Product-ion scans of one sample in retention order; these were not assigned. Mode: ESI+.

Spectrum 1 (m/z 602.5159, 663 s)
peak_mz	Rel. Int. (%)
602.5160	100
88.1135	52

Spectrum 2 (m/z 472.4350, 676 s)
peak_mz	Rel. Int. (%)
472.4386	57
455.4030	13
414.2755	25
413.2682	81
371.3492	9
370.3551	8
315.1816	11
213.1519	9
102.1286	100
88.1139	16

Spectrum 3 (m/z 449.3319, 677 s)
peak_mz	Rel. Int. (%)
414.3056	11
365.2013	6
350.3455	8
102.1265	24
88.1142	6
59.0627	100

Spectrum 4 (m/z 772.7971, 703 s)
peak_mz	Rel. Int. (%)
772.7888	100
755.7628	74
571.6150	4
492.5479	5
475.5225	38
298.2751	3
279.2354	4

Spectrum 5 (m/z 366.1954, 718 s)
peak_mz	Rel. Int. (%)
366.2000	33
331.2538	5
279.0935	100
201.0476	10
88.1132	74

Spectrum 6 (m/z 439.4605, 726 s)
peak_mz	Rel. Int. (%)
439.4605	64
352.3564	15
102.1283	12
88.1133	100

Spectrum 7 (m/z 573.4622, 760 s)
peak_mz	Rel. Int. (%)
573.4664	100
556.3569	2
538.3326	4
513.2263	3
513.1820	4
469.8424	2
413.2697	1
356.2876	3
355.2797	2
59.0625	15

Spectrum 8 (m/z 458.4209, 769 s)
peak_mz	Rel. Int. (%)
458.4197	78
398.2967	14
88.1133	100

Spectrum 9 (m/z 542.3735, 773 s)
peak_mz	Rel. Int. (%)
542.3707	100
525.3446	16
507.3333	94
495.2984	10
477.2906	9
253.0389	13
235.0274	13
225.0060	34
222.9903	7
196.9732	5

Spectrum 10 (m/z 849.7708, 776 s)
peak_mz	Rel. Int. (%)
849.7692	100
578.5247	7
576.5224	8
576.4973	16
575.5104	10
552.5058	7
551.5115	5
550.4903	15
549.4893	8
549.4702	5

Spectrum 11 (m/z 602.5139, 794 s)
peak_mz	Rel. Int. (%)
602.5159	100
525.2183	3
88.1130	47

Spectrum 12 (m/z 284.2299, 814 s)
peak_mz	Rel. Int. (%)
284.2325	63
267.1503	7
242.1511	5
201.1589	10
199.1798	15
197.1272	8
183.1125	4
114.9607	5
102.1282	5
88.1134	100

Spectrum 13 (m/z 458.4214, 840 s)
peak_mz	Rel. Int. (%)
458.4198	80
441.3207	4
398.2945	12
88.1133	100

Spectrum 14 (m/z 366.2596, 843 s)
peak_mz	Rel. Int. (%)
366.2627	25
331.2513	5
279.0930	100
201.0458	9
88.1128	79

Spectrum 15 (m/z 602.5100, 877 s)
peak_mz	Rel. Int. (%)
602.5167	100
88.1133	44

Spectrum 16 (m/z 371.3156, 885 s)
peak_mz	Rel. Int. (%)
284.1983	33
268.2639	29
266.9864	31
259.1907	27
241.1781	23
129.0547	76
111.0438	28
102.1291	51
88.1133	100
59.0632	47

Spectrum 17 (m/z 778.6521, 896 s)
peak_mz	Rel. Int. (%)
778.6564	90
761.6305	13
743.6207	100
725.6116	12
713.5651	4
489.3235	4
473.3294	30
461.2941	7
221.0476	18

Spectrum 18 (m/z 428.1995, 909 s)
peak_mz	Rel. Int. (%)
428.1988	83
338.8584	7
271.1548	7
186.1207	4
185.1171	6
102.1282	100
88.1133	84

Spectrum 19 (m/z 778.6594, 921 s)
peak_mz	Rel. Int. (%)
778.6560	97
761.6328	13
743.6190	100
725.6094	11
473.3274	31
461.2914	7
221.0476	19

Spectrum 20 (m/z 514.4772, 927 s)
peak_mz	Rel. Int. (%)
514.4824	100
413.2646	53
301.1404	4
88.1130	77

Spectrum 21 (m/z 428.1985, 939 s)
peak_mz	Rel. Int. (%)
428.1978	74
367.9637	6
367.9465	5
356.8669	8
323.9587	5
271.1549	9
238.9755	5
185.1171	5
102.1285	100
88.1133	82

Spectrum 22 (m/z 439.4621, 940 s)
peak_mz	Rel. Int. (%)
439.4601	76
422.3505	6
422.2212	4
352.3569	20
352.2200	5
102.1289	10
88.1134	100

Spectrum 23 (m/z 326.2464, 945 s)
peak_mz	Rel. Int. (%)
326.2459	100
309.2276	11
266.9879	7
265.9913	21
239.1461	9
183.1026	5
102.1287	6
89.1159	4
88.1133	98

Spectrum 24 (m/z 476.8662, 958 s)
peak_mz	Rel. Int. (%)
460.2888	37
459.2895	89
458.8785	37
432.9706	50
432.9458	29
432.9201	29
398.8507	100
394.2388	69
356.9352	72
263.0261	45

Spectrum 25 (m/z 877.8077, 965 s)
peak_mz	Rel. Int. (%)
877.7971	100
860.7825	3
604.5344	26
603.5297	15
579.5283	2
578.5219	45
577.5150	23
576.5071	4

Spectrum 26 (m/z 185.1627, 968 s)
peak_mz	Rel. Int. (%)
185.1646	100
143.1174	4
143.0800	5
126.0914	19
108.0820	4
101.1091	4
100.1125	5
84.0821	53
84.0455	4
58.0678	8

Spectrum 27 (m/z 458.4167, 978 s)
peak_mz	Rel. Int. (%)
458.4212	82
441.3199	5
398.2965	20
88.1133	100

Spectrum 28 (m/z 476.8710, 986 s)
peak_mz	Rel. Int. (%)
460.2924	71
432.9742	87
417.0088	100
416.8751	43
416.8417	64
398.8550	91
398.8387	77
269.0275	55
263.0179	51
128.9530	48

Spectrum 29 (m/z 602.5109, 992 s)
peak_mz	Rel. Int. (%)
602.5164	100
385.3255	2
217.1208	2
88.1133	46

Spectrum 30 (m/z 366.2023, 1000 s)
peak_mz	Rel. Int. (%)
366.1981	36
331.2501	4
279.0927	100
201.0454	10
88.1132	70

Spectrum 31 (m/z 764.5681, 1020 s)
peak_mz	Rel. Int. (%)
764.5736	100
729.6014	1
617.1774	1
579.5324	12
413.2646	2
102.1283	11
88.1139	1

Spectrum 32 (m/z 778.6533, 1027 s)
peak_mz	Rel. Int. (%)
778.6570	97
761.6333	13
743.6215	100
725.6089	10
473.3297	28
461.2915	7
221.0481	18

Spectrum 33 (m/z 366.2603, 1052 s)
peak_mz	Rel. Int. (%)
366.2641	23
279.0932	100
201.0453	10
88.1130	69

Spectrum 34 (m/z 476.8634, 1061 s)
peak_mz	Rel. Int. (%)
458.8492	42
433.0503	52
416.9809	63
398.8677	67
398.8390	53
372.9355	43
356.9304	100
303.0388	44
269.0365	57
263.0161	54

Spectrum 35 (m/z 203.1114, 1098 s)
peak_mz	Rel. Int. (%)
203.1122	32
186.1235	5
173.1069	11
161.0970	6
143.0564	95
143.0202	19
102.1292	6
102.0916	8
101.0095	80
82.9992	100

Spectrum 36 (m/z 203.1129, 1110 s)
peak_mz	Rel. Int. (%)
203.1126	43
188.1320	6
173.1073	11
161.9678	8
143.0552	94
143.0184	18
102.0905	6
101.9507	7
101.0092	77
82.9987	100

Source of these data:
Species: Homo sapiens
Material: plasma
Method: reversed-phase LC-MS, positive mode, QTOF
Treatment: rest
Clinical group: healthy control
Title: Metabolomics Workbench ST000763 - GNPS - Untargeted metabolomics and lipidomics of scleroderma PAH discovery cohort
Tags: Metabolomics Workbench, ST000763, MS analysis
